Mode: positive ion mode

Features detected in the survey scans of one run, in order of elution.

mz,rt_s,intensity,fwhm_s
402.294,1064,6.4e1,4
382.334,1064,5.0e1,8
517.438,1064,1.6e2,4
543.447,1064,1.6e2,16
450.400,1064,1.5e2,8
567.558,1064,1.5e2,6
633.584,1064,1.5e2,5
499.396,1064,1.3e2,39
484.481,1064,1.1e2,52
710.625,1064,1.1e2,4
569.452,1064,9.6e1,4
460.377,1064,9.3e1,7
426.397,1064,8.8e1,6
665.661,1064,8.5e1,5
675.646,1064,8.2e1,4
415.295,1064,8.0e1,5
705.671,1064,6.6e1,4
559.481,1065,1.6e2,5
629.539,1065,1.5e2,6
453.404,1065,1.4e2,7
726.635,1065,1.2e2,9
439.391,1065,1.2e2,9
431.330,1065,1.2e2,16
422.362,1065,1.1e2,9
448.376,1065,1.0e2,5
420.344,1065,9.3e1,13
380.322,1065,9.0e1,12
313.234,1065,7.7e1,5
472.380,1065,7.7e1,7
556.564,1065,7.2e1,3
717.550,1065,7.1e1,6
354.287,1065,6.8e1,5
755.621,1065,6.8e1,3
584.602,1065,6.5e1,9
352.302,1065,5.2e1,4
575.520,1066,1.6e2,16
654.579,1066,1.6e2,10
481.440,1066,1.6e2,17
421.347,1066,1.5e2,9
450.394,1066,1.4e2,4
335.276,1066,1.3e2,8
666.674,1066,1.2e2,7
682.601,1066,1.2e2,5
595.479,1066,1.1e2,13
397.343,1066,1.1e2,11
500.405,1066,9.8e1,5
469.441,1066,9.8e1,8
705.515,1066,7.2e1,6
730.694,1066,7.1e1,8
920.713,1066,6.1e1,9
732.711,1066,6.0e1,5
528.548,1066,5.6e1,4
661.475,1066,5.2e1,4
907.716,1066,4.7e1,5
476.410,1066,1.6e2,13
612.524,1066,1.6e2,6
463.394,1066,1.6e2,41
658.610,1066,1.5e2,9
674.641,1066,1.5e2,3
451.389,1066,1.5e2,4
467.424,1066,1.4e2,12
502.425,1066,1.4e2,8
461.377,1066,1.4e2,8
409.348,1066,1.4e2,8
699.591,1066,1.4e2,3
433.349,1066,1.3e2,4
407.331,1066,1.3e2,48
597.486,1066,1.3e2,7
501.406,1066,1.3e2,21
515.425,1066,1.3e2,5
645.592,1066,1.3e2,3
411.359,1066,1.2e2,7
555.449,1066,1.1e2,4
417.308,1066,8.6e1,18
405.315,1066,7.9e1,4
406.335,1066,6.4e1,7
513.515,1066,6.3e1,17
444.341,1066,6.3e1,3
418.332,1066,6.1e1,10
458.356,1066,5.9e1,2
367.316,1066,5.7e1,10
485.381,1067,1.6e2,35
598.512,1067,1.6e2,7
516.442,1067,1.5e2,5
511.488,1067,1.4e2,14
613.513,1067,1.3e2,4
688.642,1067,1.3e2,4
512.403,1067,1.3e2,12
459.353,1067,1.3e2,5
436.380,1067,1.2e2,6
423.358,1067,1.1e2,6
702.671,1067,1.0e2,7
732.583,1067,9.2e1,5
740.636,1067,8.4e1,5
583.594,1067,7.9e1,2
542.561,1067,5.8e1,6
430.331,1067,5.4e1,4
338.339,1067,4.6e1,5
685.586,1067,1.3e2,9
690.671,1067,1.1e2,5
395.334,1067,9.2e1,4
703.541,1068,1.3e2,4
667.552,1068,8.2e1,8
639.649,1068,7.2e1,10
528.839,1068,1.4e2,3
484.824,1068,1.0e2,5
482.828,1068,6.0e1,3
687.617,1069,1.5e2,3
508.823,1069,1.1e2,2
504.828,1069,6.6e1,3
104.011,1069,1.0e2,2
416.783,1069,1.0e2,2
314.894,1069,9.8e1,2
462.819,1069,9.3e1,2
421.792,1070,1.5e2,2
137.969,1070,7.0e1,6
103.959,1070,1.6e2,3
427.755,1070,6.1e1,3
135.931,1070,4.6e1,2
158.006,1071,1.3e2,14
279.858,1071,7.4e1,3
124.960,1071,3.6e1,8
199.985,1071,1.1e2,3
130.011,1072,9.4e1,10
328.884,1072,8.0e1,6
242.890,1072,4.5e1,10
282.913,1072,4.2e1,7
338.875,1072,3.4e1,4
300.898,1072,1.6e2,6
277.865,1072,1.3e2,9
156.974,1072,8.3e1,10
112.965,1072,6.2e1,6
109.023,1072,4.5e1,12
420.784,1072,3.4e1,6
303.884,1073,1.4e2,11
110.522,1073,1.0e2,12
312.885,1073,4.6e1,3
375.787,1073,4.1e1,4
307.875,1073,4.9e1,4
127.971,1073,3.8e1,9
144.987,1074,9.1e1,11
247.943,1074,7.8e1,7
153.002,1074,6.0e1,14
199.990,1074,5.5e1,4
123.958,1074,5.3e1,5
298.887,1074,6.0e1,5
102.016,1074,5.3e1,19
297.880,1075,1.3e2,5
125.961,1075,6.9e1,4
406.785,1075,5.0e1,9
105.964,1075,4.8e1,10
509.702,1075,3.8e1,4
147.972,1075,1.2e2,14
171.997,1076,1.1e2,11
512.811,1076,4.3e1,11
129.958,1076,3.9e1,7
297.884,1076,1.5e2,7
275.892,1076,1.0e2,7
291.864,1076,4.2e1,5
200.999,1077,5.4e1,13
254.861,1077,8.8e1,12
597.634,1077,4.2e1,12
285.890,1078,9.8e1,8
138.999,1078,5.9e1,12
404.804,1078,5.8e1,5
260.881,1078,4.6e1,12
123.961,1078,4.5e1,4
408.785,1078,1.4e2,12
114.969,1078,1.3e2,21
480.713,1078,7.6e1,12
276.897,1078,7.1e1,14
126.970,1078,5.5e1,7
131.975,1078,5.0e1,7
363.786,1079,1.5e2,13
285.897,1079,6.8e1,9
247.947,1079,6.4e1,8
140.998,1080,4.4e1,5
494.811,1080,3.9e1,3
259.894,1080,1.2e2,5
112.963,1080,5.1e1,15
361.794,1080,3.8e1,7
184.984,1081,8.3e1,3
318.794,1081,7.4e1,16
244.871,1082,4.6e1,4
143.048,1082,3.6e1,8
129.962,1082,3.4e1,7
509.716,1082,4.8e1,5
305.890,1082,4.1e1,4
169.979,1083,5.2e1,10
297.880,1084,6.3e1,4
247.868,1084,3.6e1,5
140.959,1084,4.6e1,17
130.011,1084,3.7e1,18
305.898,1085,3.7e1,5
143.965,1088,6.0e1,6
247.948,1088,4.6e1,6
156.974,1090,4.6e1,6
159.971,1093,8.0e1,15
145.931,1096,3.5e1,4
143.963,1100,5.7e1,19
258.882,1106,5.2e1,4
128.954,1107,7.3e1,14
158.007,1108,3.9e1,4
143.961,1112,5.7e1,5
246.865,1113,4.5e1,6
159.970,1117,4.2e1,13
145.932,1119,4.4e1,4
186.959,1123,3.7e1,16
130.967,1126,5.0e1,4
146.941,1126,5.7e1,23
142.967,1127,4.1e1,5
145.936,1128,5.6e1,8
130.970,1129,4.9e1,12
142.967,1130,4.3e1,2
145.931,1138,4.6e1,9
163.940,1144,3.5e1,4
106.993,1147,3.5e1,29
163.943,1148,3.4e1,6
145.935,1152,6.1e1,9
163.941,1152,4.1e1,5
